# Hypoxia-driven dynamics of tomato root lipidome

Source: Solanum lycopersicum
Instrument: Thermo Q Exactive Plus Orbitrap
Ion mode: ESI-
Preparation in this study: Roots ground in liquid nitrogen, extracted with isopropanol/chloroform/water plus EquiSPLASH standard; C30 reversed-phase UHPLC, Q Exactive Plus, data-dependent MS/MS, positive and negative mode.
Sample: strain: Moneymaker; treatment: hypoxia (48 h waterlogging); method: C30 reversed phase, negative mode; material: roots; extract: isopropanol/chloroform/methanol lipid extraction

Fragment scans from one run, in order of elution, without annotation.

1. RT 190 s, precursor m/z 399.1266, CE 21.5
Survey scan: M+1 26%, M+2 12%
399.127 (999), 70.083 (40), 115.919 (24), 381.118 (21), 100.933 (10), 272.061 (5)

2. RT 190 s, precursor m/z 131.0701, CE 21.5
113.925 (999), 99.924 (484), 87.044 (192), 131.070 (148), 85.064 (123), 101.923 (38), 55.016 (31)

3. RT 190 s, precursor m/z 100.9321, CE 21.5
100.932 (999), 99.924 (291), 100.925 (240), 100.898 (6), 100.963 (6)

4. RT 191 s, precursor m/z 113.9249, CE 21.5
113.925 (999), 68.994 (196), 69.998 (155), 97.930 (127), 59.049 (8), 88.044 (7)

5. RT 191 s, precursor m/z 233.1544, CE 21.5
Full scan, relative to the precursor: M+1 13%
233.154 (999), 83.049 (19), 159.065 (9), 100.926 (8), 97.064 (8), 143.953 (8), 129.017 (7)

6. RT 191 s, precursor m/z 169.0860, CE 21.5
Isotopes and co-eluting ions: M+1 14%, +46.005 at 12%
125.096 (999), 169.086 (403), 71.049 (53), 125.059 (51), 97.065 (50), 69.033 (37), 123.080 (36)

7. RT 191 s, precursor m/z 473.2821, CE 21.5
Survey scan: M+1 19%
473.282 (999), 233.800 (10), 129.148 (9)

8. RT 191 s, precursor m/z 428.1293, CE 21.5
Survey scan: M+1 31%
402.150 (999), 428.130 (692), 115.919 (269), 116.927 (238), 99.924 (121), 382.124 (76), 384.140 (72), 122.053 (45), 84.981 (40), 59.955 (37)

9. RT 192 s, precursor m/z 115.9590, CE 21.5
99.924 (999)

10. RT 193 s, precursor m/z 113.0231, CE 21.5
68.994 (999), 69.581 (22)

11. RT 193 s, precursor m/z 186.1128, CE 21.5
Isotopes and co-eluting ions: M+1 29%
186.113 (999), 125.096 (632), 158.892 (111), 99.924 (46), 142.094 (41), 58.982 (33), 84.927 (32), 102.038 (31), 126.144 (28)

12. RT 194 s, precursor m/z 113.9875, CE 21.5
68.994 (999), 69.998 (950), 97.930 (543), 113.988 (220)

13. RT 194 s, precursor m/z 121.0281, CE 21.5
121.028 (999), 94.028 (40)

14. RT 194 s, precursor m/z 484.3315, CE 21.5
287.286 (999), 484.332 (837), 288.293 (140), 196.037 (91), 287.318 (45), 158.974 (41), 214.049 (30), 261.262 (25), 363.885 (25), 200.880 (21), 84.989 (21), 214.019 (20)

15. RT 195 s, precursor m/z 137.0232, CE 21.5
137.024 (999), 93.033 (912), 106.054 (146), 85.995 (125)

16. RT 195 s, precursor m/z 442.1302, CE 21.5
397.130 (999), 97.930 (729), 142.928 (512), 113.925 (425), 307.801 (173), 100.932 (137), 120.144 (126), 151.171 (120)

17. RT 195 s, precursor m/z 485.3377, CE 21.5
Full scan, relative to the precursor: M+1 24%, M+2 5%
288.293 (999), 485.338 (838), 196.037 (75), 53.928 (47), 214.048 (24)

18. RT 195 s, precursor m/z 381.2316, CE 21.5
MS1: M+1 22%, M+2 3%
381.232 (999), 70.659 (14)

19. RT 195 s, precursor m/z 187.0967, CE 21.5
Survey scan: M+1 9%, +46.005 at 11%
187.097 (999), 125.096 (477), 159.892 (86), 158.892 (58), 143.898 (45), 113.925 (36), 99.924 (29), 115.920 (28), 126.099 (27), 142.897 (25), 169.086 (15), 59.012 (15), 66.955 (14), 75.056 (13)

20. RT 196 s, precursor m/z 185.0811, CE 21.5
141.091 (999), 185.081 (655), 156.894 (402), 140.898 (271), 125.096 (170), 123.080 (128), 167.070 (81), 99.924 (78), 127.888 (78)

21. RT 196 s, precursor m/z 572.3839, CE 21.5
512.362 (999), 287.286 (306), 513.368 (143), 56.930 (58), 520.222 (33), 112.984 (30), 251.091 (29), 308.223 (27), 224.069 (26), 309.113 (24), 94.103 (21), 512.300 (17)

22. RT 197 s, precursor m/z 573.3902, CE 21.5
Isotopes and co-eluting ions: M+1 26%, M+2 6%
513.369 (999), 288.293 (301), 57.042 (56), 224.069 (21)

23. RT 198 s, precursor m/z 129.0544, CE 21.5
99.924 (999), 85.028 (801), 129.054 (606), 58.946 (292), 101.023 (279)

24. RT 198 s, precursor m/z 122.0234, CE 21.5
122.023 (999), 94.028 (353), 91.009 (77), 63.015 (72)

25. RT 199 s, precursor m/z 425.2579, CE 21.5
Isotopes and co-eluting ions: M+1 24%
425.258 (999), 70.036 (65), 70.032 (12), 318.093 (7), 153.160 (7), 136.179 (6)

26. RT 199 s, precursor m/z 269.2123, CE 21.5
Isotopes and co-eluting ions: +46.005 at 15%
269.212 (999), 208.198 (37), 156.918 (31), 73.993 (29)

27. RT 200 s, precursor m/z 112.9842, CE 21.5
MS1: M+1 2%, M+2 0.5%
68.994 (999), 112.984 (105), 70.608 (15)

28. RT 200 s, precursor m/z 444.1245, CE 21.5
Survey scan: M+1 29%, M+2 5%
399.127 (999), 99.924 (615), 144.922 (404), 115.919 (363), 100.932 (150), 400.134 (50)

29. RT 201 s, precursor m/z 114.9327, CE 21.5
114.933 (999), 99.924 (843), 97.930 (98), 68.994 (72)

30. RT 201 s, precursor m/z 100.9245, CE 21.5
100.932 (999), 99.924 (281), 100.925 (264), 100.902 (6), 100.966 (5)

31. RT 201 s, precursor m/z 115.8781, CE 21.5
99.924 (999), 115.877 (53)

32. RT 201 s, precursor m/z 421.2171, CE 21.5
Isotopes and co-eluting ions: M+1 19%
421.217 (999), 301.160 (46), 253.263 (24), 218.929 (23), 99.924 (22)

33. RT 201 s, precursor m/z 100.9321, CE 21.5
100.932 (999), 70.923 (18), 83.929 (6)

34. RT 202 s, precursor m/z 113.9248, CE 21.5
113.925 (999), 68.994 (195), 69.998 (185), 97.930 (114), 57.033 (8), 105.859 (7), 95.083 (7)

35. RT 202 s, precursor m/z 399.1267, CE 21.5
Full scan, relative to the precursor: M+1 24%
399.127 (999), 115.919 (24), 381.117 (22), 100.932 (12)

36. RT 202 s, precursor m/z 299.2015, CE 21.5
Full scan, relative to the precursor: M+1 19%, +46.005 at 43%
299.201 (999), 299.258 (50), 299.027 (8), 299.093 (5)

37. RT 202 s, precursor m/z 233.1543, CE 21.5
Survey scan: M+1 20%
233.154 (999), 188.942 (13), 83.049 (13), 159.065 (7)

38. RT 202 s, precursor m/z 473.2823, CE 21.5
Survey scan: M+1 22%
473.282 (999), 70.899 (23), 441.091 (19), 70.903 (11), 220.213 (8)

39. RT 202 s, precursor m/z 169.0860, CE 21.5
125.096 (999), 169.086 (343), 125.059 (87), 71.049 (56), 123.080 (55), 97.064 (41), 108.073 (36), 50.981 (35)

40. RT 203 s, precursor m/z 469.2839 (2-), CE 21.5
469.284 (999), 335.795 (44), 71.100 (35), 71.096 (31), 291.807 (30), 397.798 (25), 893.269 (19), 379.789 (19), 595.020 (18), 732.544 (17), 125.896 (16), 166.635 (15), 67.353 (14), 144.114 (14), 73.880 (14), 101.865 (14)

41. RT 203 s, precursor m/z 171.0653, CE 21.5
127.075 (999), 171.065 (280), 127.111 (125), 101.971 (68)

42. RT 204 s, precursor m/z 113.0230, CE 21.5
68.994 (999), 69.605 (16), 69.609 (11)

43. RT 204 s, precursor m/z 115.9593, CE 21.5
99.924 (999), 115.958 (56)

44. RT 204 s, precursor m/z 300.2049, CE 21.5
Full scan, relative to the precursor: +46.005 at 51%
300.205 (999), 199.850 (85), 112.984 (47), 297.990 (20), 104.972 (18), 52.043 (18), 54.002 (16)

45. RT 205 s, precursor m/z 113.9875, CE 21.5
68.994 (999), 69.998 (889), 97.930 (614), 113.987 (192), 80.060 (47), 52.035 (38)

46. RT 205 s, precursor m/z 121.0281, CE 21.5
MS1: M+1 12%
121.028 (999), 94.028 (43), 77.927 (23)

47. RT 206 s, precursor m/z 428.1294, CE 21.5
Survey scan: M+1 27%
402.150 (999), 428.129 (639), 115.919 (272), 116.927 (229), 399.128 (78), 384.142 (76), 99.925 (72), 382.125 (62), 173.046 (59), 81.003 (55), 201.933 (48), 128.901 (46)

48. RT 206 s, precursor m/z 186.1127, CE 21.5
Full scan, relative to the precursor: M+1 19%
186.113 (999), 125.096 (709), 158.892 (88), 141.904 (48), 142.897 (42), 115.920 (41), 139.888 (33), 71.945 (29), 121.064 (28)

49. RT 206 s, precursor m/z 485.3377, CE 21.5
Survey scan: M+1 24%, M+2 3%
288.292 (999), 485.338 (907), 196.037 (88), 53.928 (51), 214.048 (28)

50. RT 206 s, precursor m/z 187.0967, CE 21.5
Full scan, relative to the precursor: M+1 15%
187.097 (999), 125.096 (439), 159.893 (50), 158.892 (41), 113.925 (38), 143.898 (33), 126.099 (32), 99.924 (29), 142.897 (24), 141.127 (23), 98.938 (22), 169.086 (21), 115.919 (20), 116.927 (16), 97.930 (15), 59.012 (15), 143.107 (13), 143.070 (12)

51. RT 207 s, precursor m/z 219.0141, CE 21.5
219.175 (999), 219.219 (7), 219.130 (7), 219.210 (6)

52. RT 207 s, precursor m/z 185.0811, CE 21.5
141.091 (999), 185.081 (666), 70.030 (399), 156.893 (305), 140.899 (252), 70.026 (230), 125.096 (174), 123.080 (96), 152.153 (55)

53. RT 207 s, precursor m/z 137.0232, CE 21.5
93.033 (999), 70.997 (639), 137.023 (613), 70.992 (164)

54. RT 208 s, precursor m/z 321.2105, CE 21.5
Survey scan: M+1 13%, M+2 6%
321.210 (999), 245.815 (16), 162.893 (9), 276.785 (8), 223.038 (7), 116.927 (6)

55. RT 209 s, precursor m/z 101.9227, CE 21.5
99.924 (999), 101.923 (456)

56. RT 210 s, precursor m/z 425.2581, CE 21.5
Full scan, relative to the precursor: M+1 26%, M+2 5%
425.258 (999), 70.450 (21), 70.446 (14)

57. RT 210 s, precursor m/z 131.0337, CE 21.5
113.925 (999), 99.924 (495), 87.044 (253), 85.064 (158), 131.034 (114), 98.937 (78), 122.951 (42)

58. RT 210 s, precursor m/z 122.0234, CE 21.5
122.023 (999), 94.028 (305), 56.920 (58)

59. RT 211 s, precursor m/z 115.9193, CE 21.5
115.919 (999), 99.924 (95), 70.446 (15)

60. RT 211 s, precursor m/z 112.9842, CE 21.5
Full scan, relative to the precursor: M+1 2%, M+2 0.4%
68.994 (999), 112.984 (92), 71.064 (11)

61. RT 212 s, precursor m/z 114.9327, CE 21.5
114.933 (999), 99.924 (841), 97.930 (91), 68.994 (71), 71.049 (12), 109.846 (9)

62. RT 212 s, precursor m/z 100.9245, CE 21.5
100.932 (999), 99.924 (296), 100.925 (280), 100.899 (6)

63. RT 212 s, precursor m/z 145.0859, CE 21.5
115.919 (999), 100.932 (781), 116.919 (104), 101.932 (88), 99.924 (87), 116.927 (52), 101.059 (21), 83.049 (18), 118.108 (10)

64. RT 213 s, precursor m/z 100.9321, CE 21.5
100.932 (999), 70.922 (19)

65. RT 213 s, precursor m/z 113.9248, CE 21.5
113.925 (999), 68.994 (140), 97.930 (133), 69.998 (121)

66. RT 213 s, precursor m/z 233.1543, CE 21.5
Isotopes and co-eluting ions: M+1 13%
233.154 (999), 71.097 (29), 83.049 (14), 188.943 (8), 159.065 (7)

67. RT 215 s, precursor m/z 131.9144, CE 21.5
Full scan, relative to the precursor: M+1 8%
115.919 (999), 99.924 (87), 100.932 (62), 70.899 (31)

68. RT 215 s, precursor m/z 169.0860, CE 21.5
125.096 (999), 169.086 (292), 125.059 (93), 71.049 (79), 134.893 (36), 59.986 (29)

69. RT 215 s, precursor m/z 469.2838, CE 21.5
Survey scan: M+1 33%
469.284 (999), 70.889 (36), 291.806 (25), 335.797 (22), 70.885 (18), 283.798 (12), 78.931 (10), 70.882 (9)

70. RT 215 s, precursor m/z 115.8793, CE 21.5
99.924 (999), 115.877 (63)

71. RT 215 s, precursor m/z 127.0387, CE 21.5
70.161 (999), 83.049 (289), 115.619 (104), 61.481 (94)

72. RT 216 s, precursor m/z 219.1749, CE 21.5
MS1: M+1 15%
219.175 (999), 219.219 (7), 219.130 (7)

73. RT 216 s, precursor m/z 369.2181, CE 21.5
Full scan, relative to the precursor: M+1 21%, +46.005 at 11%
295.183 (999), 233.165 (636), 80.959 (449), 142.152 (421), 329.864 (392)

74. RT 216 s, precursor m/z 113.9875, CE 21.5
68.994 (999), 69.998 (832), 97.930 (821), 113.987 (167)
